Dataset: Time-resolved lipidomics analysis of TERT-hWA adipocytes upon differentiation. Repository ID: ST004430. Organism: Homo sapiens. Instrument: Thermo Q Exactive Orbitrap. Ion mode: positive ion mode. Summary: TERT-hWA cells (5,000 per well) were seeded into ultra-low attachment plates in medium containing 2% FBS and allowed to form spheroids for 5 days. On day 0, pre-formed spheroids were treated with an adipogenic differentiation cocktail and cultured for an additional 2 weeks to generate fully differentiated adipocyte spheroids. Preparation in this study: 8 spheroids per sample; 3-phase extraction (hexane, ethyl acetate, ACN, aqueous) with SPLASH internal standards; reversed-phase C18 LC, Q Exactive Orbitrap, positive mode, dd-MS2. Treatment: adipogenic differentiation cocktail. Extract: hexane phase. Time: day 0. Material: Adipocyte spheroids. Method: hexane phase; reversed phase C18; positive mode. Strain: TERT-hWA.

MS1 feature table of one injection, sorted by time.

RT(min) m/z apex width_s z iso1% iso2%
4.89 407.2837 5.5e4 393 - - -
4.89 659.4826 5.0e4 67 - - -
4.89 364.2337 4.6e4 401 - - -
4.89 764.4989 4.4e4 11 - - -
4.89 495.8339 3.3e4 40 - - -
4.89 420.2603 3.2e4 30 - - -
4.94 375.0666 3.6e4 56 - - -
4.94 432.2413 3.5e4 40 - - -
4.94 252.1811 3.1e4 16 - - -
4.98 906.5735 3.8e4 32 - - -
4.98 386.3271 3.7e4 40 - - -
4.98 310.2228 3.6e4 40 - - -
4.98 450.3797 3.4e4 62 - - -
4.98 299.2584 3.0e4 29 - - -
5.03 356.2796 1.2e5 105 - - -
5.03 460.3637 8.3e4 16 - - -
5.03 406.3523 5.0e4 99 - - -
5.03 322.2954 3.6e4 72 - - -
5.03 955.4979 3.6e4 27 - - -
5.03 934.5669 3.1e4 24 - - -
5.03 330.2640 2.8e4 46 - - -
5.07 493.3507 7.7e4 21 - - -
5.07 488.3951 5.5e4 21 - - -
5.07 385.3510 4.7e4 83 - - -
5.07 911.5281 4.2e4 37 - - -
5.07 703.5087 3.7e4 43 - - -
5.11 406.3296 1.8e5 94 1 25 -
5.11 429.4057 1.4e5 89 1 33 -
5.11 431.3846 1.1e5 11 - - -
5.11 465.2986 9.1e4 16 - - -
5.11 927.5030 6.4e4 43 1 63 -
5.11 516.4267 4.9e4 13 - - -
5.11 659.9838 3.9e4 16 - - -
5.11 312.2530 3.7e4 83 - - -
5.11 700.5577 3.4e4 16 - - -
5.11 278.2693 2.7e4 48 - - -
5.11 262.2532 2.7e4 24 - - -
5.16 366.2424 9.8e4 13 - - -
5.16 377.2691 7.2e4 83 - - -
5.16 379.2822 5.0e4 86 - - -
5.16 268.1546 4.3e4 56 - - -
5.16 336.2386 3.4e4 51 - - -
5.16 406.2442 3.1e4 32 - - -
5.16 375.8445 3.0e4 45 - - -
5.16 357.2827 2.8e4 21 - - -
5.20 474.3586 1.3e5 11 - - -
5.20 355.2272 1.1e5 11 - - -
5.20 343.2845 4.4e4 27 - - -
5.20 390.2493 4.4e4 230 - - -
5.20 656.5316 4.3e4 13 - - -
5.20 265.1801 3.0e4 19 - - -
5.20 347.3160 2.8e4 13 - - -
5.20 273.1388 2.7e4 27 - - -
5.25 339.2875 1.1e5 27 - - -
5.25 444.3239 6.0e4 37 - - -
5.25 335.3352 6.0e4 88 - - -
5.25 399.2663 5.5e4 45 - - -
5.25 340.3941 4.7e4 43 - - -
5.25 681.4954 4.4e4 62 - - -
5.25 557.4459 3.6e4 72 - - -
5.25 378.2125 2.5e4 32 - - -
5.29 593.4427 6.3e4 62 - - -
5.29 399.2514 6.1e4 118 - - -
5.29 637.4687 5.4e4 64 2 92 -
5.29 612.5050 4.4e4 11 - - -
5.29 251.2007 3.4e4 35 - - -
5.33 656.2268 1.4e5 19 1 49 43
5.33 357.3003 5.8e4 43 - - -
5.33 370.1289 4.7e4 59 - - -
5.33 293.1731 3.1e4 78 - - -
5.38 473.3822 1.4e5 21 1 18 -
5.38 568.4787 6.5e4 11 - - -
5.38 536.8034 6.1e4 399 - - -
5.38 280.2121 4.5e4 102 - - -
5.38 364.3062 3.9e4 21 - - -
5.38 276.2173 3.4e4 83 - - -
5.38 554.7850 3.2e4 19 - - -
5.42 488.3744 7.4e4 37 - - -
5.42 527.4036 6.0e4 38 - - -
5.42 615.4563 5.6e4 59 2 71 -
5.42 392.2661 4.6e4 89 - - -
5.47 310.3107 1.7e5 11 - - -
5.47 458.3633 1.2e5 11 - - -
5.47 400.8281 7.9e4 399 - - -
5.47 496.8270 3.8e4 193 - - -
5.51 413.3039 1.8e5 13 - - -
5.51 328.3211 9.7e4 46 - - -
5.51 524.4527 6.8e4 16 - - -
5.51 436.3674 6.4e4 16 - - -
5.51 334.1861 3.8e4 51 - - -
5.51 776.8061 3.4e4 24 - - -
5.51 285.1313 2.7e4 19 - - -
5.56 571.4291 6.4e4 54 - - -
5.56 549.4166 6.2e4 70 - - -
5.56 593.9446 5.9e4 59 - - -
5.56 464.3945 4.4e4 35 - - -
5.56 682.3640 3.0e4 14 - - -
5.60 480.4265 6.9e4 24 - - -
5.60 391.3188 5.5e4 59 - - -
5.60 436.3829 4.6e4 45 - - -
5.60 332.8402 4.5e4 383 - - -
5.60 310.9131 4.0e4 16 - - -
5.60 295.2268 3.2e4 32 - - -
5.65 450.3583 2.0e5 86 1 32 -
5.65 473.3237 9.2e4 51 - - -
5.65 819.5171 8.8e4 24 - - -
5.65 261.1488 6.5e4 32 - - -
5.65 457.3311 6.1e4 11 - - -
5.65 798.5904 6.0e4 19 - - -
5.65 362.3267 5.6e4 94 - - -
5.65 375.3473 5.0e4 24 - - -
5.65 300.2781 4.8e4 83 - - -
5.65 334.8372 4.5e4 267 - - -
5.65 411.1726 4.2e4 94 - - -
5.65 691.4182 4.1e4 40 - - -
5.65 251.1272 3.6e4 22 - - -
5.65 253.1426 3.2e4 24 - - -
5.65 458.4726 3.2e4 32 - - -
5.69 391.3059 9.6e4 56 - - -
5.69 478.3532 8.5e4 46 - - -
5.69 871.5622 7.8e4 46 1 70 -
5.69 524.3951 6.1e4 30 - - -
5.69 552.7891 5.0e4 391 - - -
5.69 481.2544 4.7e4 43 - - -
5.69 449.3383 4.2e4 16 - - -
5.74 436.4002 1.1e5 91 - - -
5.74 331.2260 1.0e5 16 - - -
5.74 321.2062 3.7e4 16 - - -
5.74 374.8394 3.5e4 16 - - -
5.74 294.2642 3.1e4 19 - - -
5.74 339.1415 2.9e4 19 - - -
5.78 532.3923 8.7e4 57 - - -
5.78 561.4271 8.0e4 57 - - -
5.78 538.8004 7.4e4 484 - - -
5.78 260.1860 5.3e4 361 - - -
5.78 388.2550 4.9e4 118 - - -
5.78 502.4104 4.8e4 19 - - -
5.78 547.4112 4.4e4 40 - - -
5.78 620.7764 4.3e4 136 - - -
5.78 427.8471 4.3e4 399 - - -
5.78 688.5217 3.7e4 19 - - -
5.83 550.3899 1.8e5 11 - - -
5.83 301.2375 1.5e5 8 - - -
5.83 420.3688 1.3e5 59 - - -
5.83 630.8054 7.8e4 516 - - -
5.83 484.8012 7.1e4 267 - - -
5.83 811.6064 6.9e4 11 - - -
5.83 276.8788 6.5e4 417 - - -
5.83 520.3639 6.5e4 43 - - -
5.83 536.1664 4.6e4 153 - - -
5.83 372.3454 4.6e4 19 - - -
5.83 376.3424 4.3e4 56 - - -
5.83 556.1740 3.5e4 16 - - -
5.83 317.8860 3.0e4 16 - - -
5.87 606.7879 5.2e4 385 - - -
5.87 312.2531 4.9e4 302 - - -
5.87 336.2383 4.0e4 24 - - -
5.87 563.8220 3.5e4 49 - - -
5.87 271.1900 3.4e4 19 - - -
5.92 401.3417 1.8e5 11 - - -
5.92 567.3219 1.7e5 57 1 33 -
5.92 427.2825 7.0e4 62 - - -
5.92 776.8077 4.3e4 11 - - -
5.92 298.3108 4.1e4 32 - - -
5.92 486.7977 4.0e4 65 - - -
5.92 356.3529 3.6e4 35 - - -
5.92 260.1496 3.4e4 70 - - -
5.96 546.3428 1.3e5 54 - - -
5.96 583.2958 4.9e4 51 - - -
5.96 436.3179 4.4e4 19 - - -
5.96 331.2029 4.0e4 94 - - -
5.96 820.7791 3.5e4 70 - - -
6.01 519.3606 1.4e5 54 - - -
6.01 566.1767 5.2e4 14 - - -
6.01 367.2268 4.6e4 27 - - -
6.01 268.1547 4.4e4 120 - - -
6.01 1103.6223 4.3e4 11 - - -
6.01 462.1465 3.8e4 16 - - -
6.01 521.1187 3.4e4 16 - - -
6.05 497.2588 2.0e5 54 1 29 -
6.05 490.3456 1.0e5 49 1 38 -
6.05 371.1014 5.1e4 57 - - -
6.05 461.3092 3.6e4 49 - - -
6.05 348.9906 3.5e4 64 - - -
6.05 258.1704 3.4e4 22 - - -
6.05 472.4888 2.9e4 14 - - -
6.10 546.4078 1.0e5 51 - - -
6.10 563.3704 1.0e5 54 - - -
6.10 522.3118 8.0e4 51 - - -
6.10 518.3766 7.6e4 49 - - -
6.10 478.4105 6.5e4 57 - - -
6.14 955.5704 9.1e4 11 - - -
6.14 428.8390 4.3e4 393 - - -
6.14 393.3190 2.7e4 16 - - -
6.19 436.8710 1.6e5 696 - - -
6.19 504.3218 2.8e4 13 - - -
6.23 506.3676 1.9e5 57 - - -
6.23 730.2460 1.2e5 13 1 58 -
6.23 674.7752 4.4e4 375 - - -
6.23 348.2386 3.4e4 30 - - -
